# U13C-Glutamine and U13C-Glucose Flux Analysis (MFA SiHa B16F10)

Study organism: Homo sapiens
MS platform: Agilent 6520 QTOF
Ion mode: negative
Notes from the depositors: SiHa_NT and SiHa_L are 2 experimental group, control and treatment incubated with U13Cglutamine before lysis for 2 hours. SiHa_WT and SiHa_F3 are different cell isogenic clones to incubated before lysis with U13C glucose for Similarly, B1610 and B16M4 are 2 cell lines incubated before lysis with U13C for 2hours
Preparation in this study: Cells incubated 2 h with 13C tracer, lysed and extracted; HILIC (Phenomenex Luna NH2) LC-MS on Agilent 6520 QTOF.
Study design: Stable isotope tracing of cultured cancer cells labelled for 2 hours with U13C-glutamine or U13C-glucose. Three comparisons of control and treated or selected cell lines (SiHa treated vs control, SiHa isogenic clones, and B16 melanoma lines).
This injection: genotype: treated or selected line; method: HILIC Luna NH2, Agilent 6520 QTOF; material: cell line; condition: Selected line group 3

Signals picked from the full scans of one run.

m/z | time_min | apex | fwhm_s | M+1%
551.343 | 2.51 | 3.8e3 | 9 | -
701.586 | 2.51 | 3.3e3 | 12 | 57
212.079 | 2.51 | 2.1e3 | 16 | -
359.121 | 2.51 | 1.6e3 | 11 | -
120.040 | 2.51 | 1.5e3 | 64 | -
281.108 | 2.51 | 1.4e3 | 9 | -
235.180 | 2.52 | 3.4e3 | 10 | -
292.891 | 2.52 | 3.1e3 | 41 | -
193.061 | 2.52 | 2.5e3 | 35 | -
479.175 | 2.52 | 2.1e3 | 15 | 37
149.007 | 2.52 | 1.8e3 | 13 | -
982.998 | 2.52 | 1.7e3 | 50 | -
617.480 | 2.52 | 1.7e3 | 12 | -
253.087 | 2.52 | 1.6e3 | 36 | -
157.122 | 2.52 | 1.6e3 | 97 | -
453.338 | 2.52 | 1.4e3 | 10 | -
290.058 | 2.52 | 1.4e3 | 6 | -
91.024 | 2.52 | 1.2e3 | 7 | -
367.240 | 2.52 | 1.2e3 | 31 | -
968.001 | 2.52 | 1.1e3 | 22 | -
593.361 | 2.52 | 1.1e3 | 12 | -
677.547 | 2.54 | 3.4e3 | 16 | -
151.999 | 2.54 | 1.8e3 | 14 | -
113.027 | 2.54 | 1.6e3 | 9 | -
364.975 | 2.54 | 1.4e3 | 6 | -
233.154 | 2.56 | 3.5e3 | 8 | 19
530.303 | 2.56 | 2.6e3 | 18 | -
478.293 | 2.57 | 1.2e3 | 15 | -
579.349 | 2.57 | 1.2e3 | 16 | -
668.291 | 2.59 | 1.6e3 | 17 | -
606.367 | 2.59 | 1.4e3 | 15 | -
592.345 | 2.59 | 1.2e3 | 7 | -
626.347 | 2.61 | 3.4e3 | 13 | 46
538.348 | 2.61 | 2.0e3 | 14 | -
527.318 | 2.61 | 1.2e3 | 9 | -
596.385 | 2.62 | 3.2e3 | 15 | -
590.315 | 2.62 | 3.1e3 | 15 | 45
296.083 | 2.62 | 3.0e3 | 15 | -
608.393 | 2.62 | 2.7e3 | 15 | 44
227.086 | 2.62 | 1.5e3 | 15 | -
435.253 | 2.64 | 3.6e3 | 18 | 35
506.324 | 2.64 | 3.5e3 | 16 | 51
595.373 | 2.64 | 3.3e3 | 19 | -
578.346 | 2.64 | 3.2e3 | 13 | -
618.345 | 2.64 | 2.5e3 | 17 | 46
610.404 | 2.64 | 2.3e3 | 14 | 50
594.378 | 2.64 | 2.0e3 | 14 | -
616.330 | 2.64 | 1.6e3 | 18 | -
528.301 | 2.64 | 1.5e3 | 16 | 40
332.057 | 2.64 | 1.4e3 | 14 | -
696.326 | 2.64 | 1.3e3 | 13 | 47
526.316 | 2.66 | 3.6e3 | 15 | -
944.938 | 2.66 | 1.3e3 | 15 | -
332.061 | 2.66 | 1.2e3 | 18 | -
494.324 | 2.67 | 1.8e3 | 14 | -
290.057 | 2.67 | 1.5e3 | 25 | -
463.285 | 2.67 | 1.4e3 | 7 | -
489.158 | 2.67 | 1.4e3 | 15 | -
570.357 | 2.69 | 3.6e3 | 21 | -
567.352 | 2.69 | 2.9e3 | 15 | -
484.130 | 2.69 | 2.7e3 | 11 | 33
994.935 | 2.69 | 1.5e3 | 20 | -
199.090 | 2.69 | 1.4e3 | 20 | -
410.242 | 2.69 | 1.3e3 | 14 | -
490.151 | 2.71 | 3.4e3 | 15 | -
489.153 | 2.71 | 1.4e3 | 11 | -
532.301 | 2.71 | 1.2e3 | 13 | -
112.051 | 2.77 | 1.4e3 | 29 | -
476.107 | 2.77 | 1.1e3 | 28 | -
483.121 | 2.81 | 2.4e3 | 69 | -
477.100 | 2.82 | 2.3e3 | 46 | -
336.898 | 2.82 | 1.6e3 | 30 | -
290.055 | 2.82 | 1.5e3 | 11 | -
347.076 | 2.84 | 1.3e3 | 18 | -
258.921 | 2.86 | 1.9e3 | 25 | -
325.027 | 2.86 | 1.9e3 | 38 | -
366.029 | 2.87 | 1.8e3 | 29 | -
209.067 | 2.89 | 1.1e3 | 24 | -
349.239 | 2.91 | 1.2e3 | 7 | -
473.282 | 2.92 | 3.5e3 | 16 | 37
232.923 | 2.92 | 2.4e3 | 10 | -
734.537 | 2.92 | 2.3e3 | 9 | -
217.033 | 2.94 | 3.5e3 | 99 | -
561.172 | 2.94 | 1.7e3 | 17 | -
489.278 | 2.94 | 1.7e3 | 20 | -
194.905 | 2.94 | 1.6e3 | 15 | -
353.143 | 2.94 | 1.1e3 | 15 | -
361.007 | 2.96 | 2.7e3 | 46 | 25
351.217 | 2.96 | 1.7e3 | 24 | -
670.525 | 2.96 | 1.4e3 | 17 | 42
263.099 | 2.96 | 1.3e3 | 37 | -
569.203 | 2.96 | 1.2e3 | 20 | -
733.546 | 2.97 | 3.8e3 | 19 | -
208.070 | 2.97 | 2.0e3 | 138 | -
395.249 | 2.97 | 1.5e3 | 15 | -
222.049 | 2.97 | 1.3e3 | 28 | -
347.128 | 2.97 | 1.1e3 | 13 | -
337.208 | 2.99 | 3.0e3 | 8 | 18
399.116 | 2.99 | 2.4e3 | 86 | -
734.529 | 2.99 | 2.2e3 | 10 | 75
413.125 | 2.99 | 1.8e3 | 32 | -
425.257 | 2.99 | 1.5e3 | 14 | -
335.225 | 3.01 | 3.1e3 | 17 | 21
337.205 | 3.01 | 3.0e3 | 11 | 18
381.227 | 3.01 | 2.4e3 | 18 | -
371.133 | 3.01 | 2.0e3 | 9 | -
614.453 | 3.01 | 1.1e3 | 22 | -
818.508 | 3.01 | 1.1e3 | 16 | -
483.303 | 3.01 | 1.1e3 | 13 | -
561.179 | 3.02 | 1.8e3 | 27 | -
294.181 | 3.02 | 1.7e3 | 16 | -
351.221 | 3.02 | 1.5e3 | 16 | -
389.309 | 3.02 | 1.5e3 | 21 | -
469.283 | 3.02 | 1.3e3 | 11 | -
834.583 | 3.02 | 1.2e3 | 13 | -
439.274 | 3.02 | 1.2e3 | 11 | -
321.210 | 3.04 | 3.2e3 | 14 | 20
566.202 | 3.04 | 2.5e3 | 59 | -
817.503 | 3.06 | 1.9e3 | 18 | -
409.233 | 3.06 | 1.8e3 | 13 | -
760.554 | 3.07 | 3.4e3 | 13 | -
791.487 | 3.07 | 3.3e3 | 19 | 49
437.273 | 3.07 | 2.6e3 | 6 | -
348.133 | 3.07 | 1.7e3 | 36 | -
275.106 | 3.07 | 1.4e3 | 26 | -
463.296 | 3.09 | 2.5e3 | 21 | -
367.213 | 3.09 | 2.4e3 | 9 | -
371.139 | 3.09 | 2.2e3 | 5 | -
524.279 | 3.09 | 1.7e3 | 19 | -
397.226 | 3.09 | 1.6e3 | 19 | -
660.844 | 3.11 | 2.0e3 | 18 | 31
376.144 | 3.11 | 1.9e3 | 35 | -
309.174 | 3.12 | 3.5e3 | 16 | -
493.325 | 3.12 | 1.8e3 | 9 | -
526.294 | 3.12 | 1.6e3 | 20 | -
845.531 | 3.12 | 1.6e3 | 22 | -
220.052 | 3.14 | 3.4e3 | 104 | -
368.112 | 3.14 | 2.8e3 | 35 | -
349.206 | 3.14 | 2.3e3 | 12 | -
340.202 | 3.14 | 2.1e3 | 16 | -
502.291 | 3.14 | 1.9e3 | 19 | 33
560.193 | 3.14 | 1.5e3 | 15 | -
179.057 | 3.14 | 1.5e3 | 10 | -
250.144 | 3.14 | 1.5e3 | 17 | -
482.123 | 3.14 | 1.4e3 | 51 | -
506.324 | 3.14 | 1.3e3 | 11 | -
568.205 | 3.14 | 1.1e3 | 22 | -
500.277 | 3.16 | 2.7e3 | 17 | 34
353.194 | 3.16 | 2.6e3 | 11 | -
283.087 | 3.16 | 1.9e3 | 30 | -
474.359 | 3.16 | 1.8e3 | 21 | 44
279.163 | 3.17 | 3.7e3 | 18 | -
492.344 | 3.17 | 1.8e3 | 19 | -
569.208 | 3.17 | 1.4e3 | 13 | -
732.504 | 3.19 | 1.4e3 | 25 | -
493.333 | 3.19 | 1.2e3 | 8 | -
495.328 | 3.19 | 1.2e3 | 10 | -
778.530 | 3.19 | 1.1e3 | 7 | -
453.278 | 3.21 | 2.4e3 | 20 | -
767.490 | 3.21 | 1.6e3 | 19 | -
419.151 | 3.21 | 1.4e3 | 42 | -
389.308 | 3.21 | 1.3e3 | 6 | -
836.547 | 3.21 | 1.3e3 | 23 | -
757.514 | 3.22 | 1.9e3 | 17 | 61
413.122 | 3.22 | 1.9e3 | 23 | -
560.201 | 3.22 | 1.2e3 | 17 | -
731.493 | 3.24 | 2.0e3 | 23 | -
268.988 | 3.24 | 1.1e3 | 28 | -
165.000 | 3.24 | 1.1e3 | 19 | -
450.265 | 3.26 | 2.5e3 | 14 | 41
571.217 | 3.26 | 1.1e3 | 8 | -
323.020 | 3.27 | 1.6e3 | 51 | -
847.549 | 3.27 | 1.5e3 | 23 | -
483.313 | 3.27 | 1.3e3 | 13 | -
291.054 | 3.27 | 1.2e3 | 14 | -
364.976 | 3.29 | 3.0e3 | 54 | -
291.095 | 3.29 | 1.2e3 | 9 | -
390.268 | 3.31 | 2.3e3 | 17 | -
824.549 | 3.31 | 2.1e3 | 23 | -
734.494 | 3.32 | 3.3e3 | 20 | -
691.458 | 3.32 | 1.4e3 | 30 | -
786.536 | 3.34 | 2.6e3 | 28 | -
183.013 | 3.34 | 1.6e3 | 27 | -
237.113 | 3.34 | 1.3e3 | 11 | -
193.057 | 3.36 | 3.4e3 | 45 | -
388.249 | 3.36 | 1.3e3 | 12 | -
723.500 | 3.37 | 3.5e3 | 30 | 52
811.546 | 3.37 | 1.7e3 | 25 | -
767.514 | 3.37 | 1.5e3 | 9 | -
465.164 | 3.37 | 1.5e3 | 21 | -
120.987 | 3.39 | 2.6e3 | 65 | -
282.034 | 3.39 | 1.8e3 | 25 | -
388.253 | 3.39 | 1.5e3 | 16 | -
286.102 | 3.39 | 1.2e3 | 81 | -
152.001 | 3.41 | 3.2e3 | 63 | -
227.031 | 3.41 | 2.3e3 | 62 | -
662.475 | 3.41 | 1.1e3 | 23 | 54
812.547 | 3.42 | 1.5e3 | 35 | -
151.060 | 3.44 | 2.4e3 | 64 | -
245.043 | 3.44 | 1.3e3 | 54 | -
382.986 | 3.46 | 1.2e3 | 63 | -
263.005 | 3.46 | 1.1e3 | 73 | -
766.538 | 3.47 | 2.5e3 | 40 | -
967.603 | 3.49 | 1.8e3 | 25 | 51
731.522 | 3.49 | 1.6e3 | 22 | -
355.286 | 3.49 | 1.6e3 | 18 | -
643.431 | 3.49 | 1.3e3 | 23 | -
744.514 | 3.49 | 1.1e3 | 9 | -
371.148 | 3.51 | 2.9e3 | 42 | -
739.515 | 3.51 | 2.2e3 | 42 | -
376.140 | 3.51 | 1.6e3 | 8 | -
784.557 | 3.51 | 1.6e3 | 28 | -
710.473 | 3.52 | 1.4e3 | 10 | 55
768.534 | 3.52 | 1.1e3 | 25 | -
283.095 | 3.54 | 1.8e3 | 11 | -
825.561 | 3.56 | 2.5e3 | 27 | -
513.328 | 3.56 | 1.8e3 | 14 | -
792.552 | 3.56 | 1.3e3 | 15 | -
361.010 | 3.56 | 1.2e3 | 7 | -
195.068 | 3.57 | 1.9e3 | 16 | -
729.520 | 3.57 | 1.5e3 | 24 | -
560.210 | 3.57 | 1.2e3 | 10 | -
743.512 | 3.57 | 1.2e3 | 14 | -
693.470 | 3.59 | 2.8e3 | 26 | 47
807.577 | 3.59 | 1.6e3 | 34 | -
702.502 | 3.59 | 1.2e3 | 26 | -
325.277 | 3.59 | 1.2e3 | 18 | -
207.136 | 3.61 | 3.5e3 | 18 | -
345.129 | 3.61 | 2.2e3 | 65 | -
311.291 | 3.61 | 2.1e3 | 21 | -
688.496 | 3.61 | 2.1e3 | 29 | -
513.320 | 3.61 | 2.0e3 | 15 | -
616.469 | 3.61 | 1.4e3 | 29 | -
120.042 | 3.61 | 1.4e3 | 18 | -
201.024 | 3.62 | 1.8e3 | 15 | -
245.092 | 3.62 | 1.5e3 | 25 | -
477.106 | 3.62 | 1.3e3 | 13 | -
740.518 | 3.64 | 1.4e3 | 28 | 64
275.108 | 3.64 | 1.3e3 | 8 | -
392.290 | 3.64 | 1.1e3 | 37 | -
308.189 | 3.64 | 1.1e3 | 15 | -
285.268 | 3.66 | 3.0e3 | 20 | -
307.264 | 3.66 | 2.6e3 | 19 | -
826.566 | 3.66 | 1.5e3 | 27 | -
813.561 | 3.66 | 1.5e3 | 29 | -
515.326 | 3.66 | 1.1e3 | 13 | -
230.997 | 3.67 | 3.2e3 | 15 | -
143.035 | 3.67 | 1.9e3 | 56 | -
305.247 | 3.67 | 1.9e3 | 21 | -
514.315 | 3.67 | 1.8e3 | 15 | -
85.030 | 3.67 | 1.5e3 | 19 | -
792.550 | 3.67 | 1.2e3 | 29 | 77
301.220 | 3.67 | 1.2e3 | 7 | -
710.480 | 3.67 | 1.1e3 | 18 | -
303.233 | 3.69 | 2.6e3 | 18 | -
358.241 | 3.69 | 1.9e3 | 18 | -
131.043 | 3.71 | 2.7e3 | 42 | -
465.170 | 3.71 | 1.4e3 | 11 | -
469.114 | 3.71 | 1.2e3 | 70 | -
760.536 | 3.72 | 3.4e3 | 7 | -
740.536 | 3.72 | 1.7e3 | 28 | -
245.096 | 3.72 | 1.6e3 | 59 | -
493.333 | 3.72 | 1.5e3 | 17 | -
413.124 | 3.72 | 1.4e3 | 8 | -
461.310 | 3.72 | 1.1e3 | 17 | -
558.210 | 3.74 | 3.2e3 | 80 | -
377.231 | 3.74 | 2.4e3 | 23 | -
832.649 | 3.74 | 2.2e3 | 27 | -
301.215 | 3.74 | 1.6e3 | 12 | -
368.114 | 3.76 | 3.1e3 | 43 | -
468.334 | 3.76 | 2.5e3 | 25 | -
465.311 | 3.76 | 1.5e3 | 21 | -
365.342 | 3.76 | 1.4e3 | 19 | -
420.149 | 3.76 | 1.2e3 | 10 | -
834.607 | 3.77 | 2.3e3 | 22 | -
660.459 | 3.77 | 1.9e3 | 21 | -
815.563 | 3.77 | 1.3e3 | 16 | -
257.238 | 3.79 | 3.6e3 | 19 | -
553.189 | 3.79 | 1.6e3 | 71 | -
267.233 | 3.79 | 1.6e3 | 14 | -
463.324 | 3.79 | 1.5e3 | 22 | -
495.348 | 3.79 | 1.4e3 | 15 | -
199.077 | 3.81 | 1.3e3 | 37 | -
941.590 | 3.81 | 1.2e3 | 28 | -
235.180 | 3.81 | 1.2e3 | 58 | -
885.621 | 3.81 | 1.1e3 | 9 | -
351.219 | 3.82 | 3.2e3 | 25 | 33
263.259 | 3.82 | 2.8e3 | 19 | -
265.265 | 3.82 | 1.6e3 | 13 | -
227.097 | 3.84 | 2.9e3 | 49 | -
261.252 | 3.84 | 2.9e3 | 22 | -
860.613 | 3.84 | 2.8e3 | 21 | -
259.245 | 3.84 | 2.3e3 | 21 | -
71.015 | 3.84 | 1.5e3 | 64 | -
886.602 | 3.84 | 1.5e3 | 7 | -
265.267 | 3.84 | 1.3e3 | 13 | -
241.072 | 3.84 | 1.2e3 | 17 | -
420.153 | 3.84 | 1.2e3 | 13 | -
305.048 | 3.86 | 1.9e3 | 10 | -
399.218 | 3.86 | 1.4e3 | 21 | -
748.760 | 3.86 | 1.3e3 | 11 | -
760.555 | 3.87 | 3.6e3 | 15 | -
161.045 | 3.87 | 3.1e3 | 76 | -
214.096 | 3.87 | 2.1e3 | 36 | -
243.069 | 3.87 | 1.6e3 | 8 | -
177.042 | 3.87 | 1.3e3 | 24 | -
189.004 | 3.87 | 1.2e3 | 15 | -
569.209 | 3.87 | 1.2e3 | 44 | -
477.102 | 3.87 | 1.1e3 | 19 | -
113.025 | 3.89 | 3.8e3 | 85 | -
537.317 | 3.89 | 2.7e3 | 26 | 37
226.075 | 3.89 | 1.6e3 | 39 | -
435.295 | 3.89 | 1.2e3 | 19 | -
814.560 | 3.91 | 2.9e3 | 32 | -
442.318 | 3.91 | 1.6e3 | 24 | -
838.558 | 3.91 | 1.5e3 | 26 | 58
305.008 | 3.92 | 2.3e3 | 7 | -
366.027 | 3.92 | 2.0e3 | 83 | -
439.299 | 3.92 | 1.9e3 | 20 | 46
343.165 | 3.92 | 1.8e3 | 21 | -
704.573 | 3.92 | 1.4e3 | 31 | -
131.194 | 3.92 | 1.3e3 | 45 | -
783.567 | 3.92 | 1.2e3 | 17 | -
290.051 | 3.94 | 2.3e3 | 20 | -
513.309 | 3.94 | 1.6e3 | 20 | -
713.495 | 3.94 | 1.5e3 | 33 | -
821.588 | 3.94 | 1.5e3 | 9 | -
560.215 | 3.94 | 1.3e3 | 18 | -
829.643 | 3.96 | 3.4e3 | 27 | 60
297.243 | 3.96 | 2.4e3 | 23 | -
226.019 | 3.96 | 1.9e3 | 17 | -
403.137 | 3.96 | 1.5e3 | 52 | -
465.164 | 3.96 | 1.4e3 | 16 | -
351.130 | 3.96 | 1.2e3 | 19 | -
326.036 | 3.96 | 1.2e3 | 23 | -
370.135 | 3.96 | 1.1e3 | 35 | -
566.205 | 3.97 | 2.3e3 | 31 | -
304.157 | 3.99 | 2.4e3 | 10 | -
700.559 | 3.99 | 2.0e3 | 23 | 43
535.303 | 3.99 | 1.6e3 | 28 | -
845.597 | 3.99 | 1.5e3 | 9 | -
367.357 | 3.99 | 1.5e3 | 22 | -
807.566 | 3.99 | 1.3e3 | 9 | -
180.062 | 4.01 | 3.2e3 | 33 | -
255.089 | 4.01 | 1.9e3 | 5 | -
499.375 | 4.01 | 1.4e3 | 20 | -
371.150 | 4.02 | 2.8e3 | 27 | -
482.170 | 4.02 | 2.7e3 | 24 | -
286.999 | 4.02 | 1.7e3 | 19 | -
255.128 | 4.02 | 1.7e3 | 5 | -
353.050 | 4.02 | 1.5e3 | 28 | -
101.025 | 4.02 | 1.4e3 | 51 | -
555.275 | 4.02 | 1.2e3 | 14 | -
533.290 | 4.02 | 1.1e3 | 29 | -
214.092 | 4.04 | 1.8e3 | 26 | -
227.028 | 4.04 | 1.7e3 | 25 | -
122.045 | 4.04 | 1.6e3 | 43 | -
805.565 | 4.04 | 1.5e3 | 40 | -
284.163 | 4.04 | 1.3e3 | 6 | -
881.519 | 4.06 | 3.7e3 | 23 | 67
815.607 | 4.06 | 1.9e3 | 9 | -
233.222 | 4.06 | 1.3e3 | 23 | -
447.130 | 4.06 | 1.2e3 | 19 | -
553.192 | 4.06 | 1.1e3 | 26 | -
420.147 | 4.06 | 1.1e3 | 45 | -
712.491 | 4.07 | 2.9e3 | 34 | -
376.144 | 4.07 | 2.5e3 | 53 | -
507.273 | 4.07 | 2.0e3 | 28 | -
515.308 | 4.07 | 1.8e3 | 27 | -
767.549 | 4.07 | 1.6e3 | 42 | -
213.085 | 4.07 | 1.3e3 | 18 | -
867.547 | 4.07 | 1.2e3 | 12 | -
117.037 | 4.09 | 2.3e3 | 80 | -
465.162 | 4.09 | 1.4e3 | 4 | -
314.162 | 4.09 | 1.2e3 | 25 | -
270.149 | 4.09 | 1.2e3 | 27 | -
855.505 | 4.11 | 3.4e3 | 26 | 58
231.214 | 4.11 | 1.4e3 | 24 | -
331.266 | 4.11 | 1.4e3 | 48 | -
413.282 | 4.11 | 1.3e3 | 21 | -
569.214 | 4.11 | 1.2e3 | 13 | -
356.174 | 4.12 | 2.6e3 | 59 | -
182.074 | 4.12 | 1.9e3 | 54 | -
845.581 | 4.12 | 1.3e3 | 6 | -
277.141 | 4.14 | 2.8e3 | 27 | -
90.021 | 4.14 | 2.2e3 | 47 | -
433.147 | 4.14 | 1.5e3 | 46 | -
305.047 | 4.14 | 1.4e3 | 8 | -
389.129 | 4.14 | 1.1e3 | 14 | -
269.210 | 4.16 | 3.6e3 | 27 | -
442.187 | 4.16 | 2.5e3 | 48 | -
60.045 | 4.16 | 1.5e3 | 40 | -
255.087 | 4.16 | 1.5e3 | 4 | -
569.209 | 4.16 | 1.3e3 | 20 | -
419.152 | 4.16 | 1.2e3 | 58 | -
243.065 | 4.17 | 2.2e3 | 36 | -
114.030 | 4.17 | 1.7e3 | 42 | -
563.223 | 4.17 | 1.5e3 | 29 | -
213.185 | 4.17 | 1.5e3 | 29 | -
225.186 | 4.17 | 1.3e3 | 25 | -
